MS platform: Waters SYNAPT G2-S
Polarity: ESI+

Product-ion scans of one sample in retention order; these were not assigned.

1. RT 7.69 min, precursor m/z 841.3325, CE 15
839.3239 52
839.2634 80
830.4790 55
823.4907 54
817.6735 100
717.9329 58
717.4370 72
699.3911 51
129.1028 80
84.0805 56

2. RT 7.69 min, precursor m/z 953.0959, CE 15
953.1042 82
951.3584 67
950.4371 71
949.3777 81
949.2562 100
916.7568 64
829.2448 68
824.5024 86
718.4338 74
129.1035 67

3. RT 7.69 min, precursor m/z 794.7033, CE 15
786.9318 70
773.9729 60
755.4445 73
754.7161 60
717.4329 64
574.8716 62
129.1025 100
120.0817 73
86.0969 88
84.0820 86

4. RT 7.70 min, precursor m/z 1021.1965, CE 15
1021.1896 100
1019.0503 29
1018.6772 34
1018.4745 24
1018.2012 44
1009.1700 51
1001.3902 51
974.0148 51
820.4756 28
129.1033 31

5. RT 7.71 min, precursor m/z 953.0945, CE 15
950.0711 67
950.0242 75
949.8694 56
943.5700 61
941.9979 61
939.1678 61
937.5839 62
916.9372 76
885.9981 100
700.1417 63

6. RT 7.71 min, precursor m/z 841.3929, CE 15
839.3696 54
839.2870 75
839.0756 80
837.3173 53
837.0384 62
831.3174 47
830.7562 81
824.9986 52
751.7121 46
129.1028 100

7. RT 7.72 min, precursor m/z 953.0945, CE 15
953.1027 100
950.1533 75
941.9637 52
933.0846 48
933.0010 61
932.8550 63
923.6702 90
824.4943 76
702.5523 49
120.0810 61

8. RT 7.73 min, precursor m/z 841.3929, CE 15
839.5606 75
839.4007 71
839.3318 100
838.3580 67
837.7246 73
837.3905 74
824.9949 73
820.2161 69
811.6564 65
129.1031 76

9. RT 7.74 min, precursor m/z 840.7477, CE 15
832.7299 51
831.6636 52
827.7414 100
826.8339 63
824.5563 58
816.3115 52
805.5318 61
767.4238 53
758.8808 54
129.1028 68

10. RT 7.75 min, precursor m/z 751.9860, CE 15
750.4318 72
742.7094 67
738.5720 79
734.7395 75
726.5321 73
689.9291 68
129.1040 100
120.0813 80
84.0814 90
84.0451 68

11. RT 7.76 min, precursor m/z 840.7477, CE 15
839.2045 100
839.1057 63
830.9070 76
828.8669 98
824.9976 56
762.3265 62
637.3099 74
129.1034 75
120.0813 58
86.0971 54

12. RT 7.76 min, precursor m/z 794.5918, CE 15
793.0624 80
792.5824 61
791.2654 62
776.0959 63
736.8094 71
730.6967 63
717.9327 64
717.4340 82
120.0813 100
84.0815 75
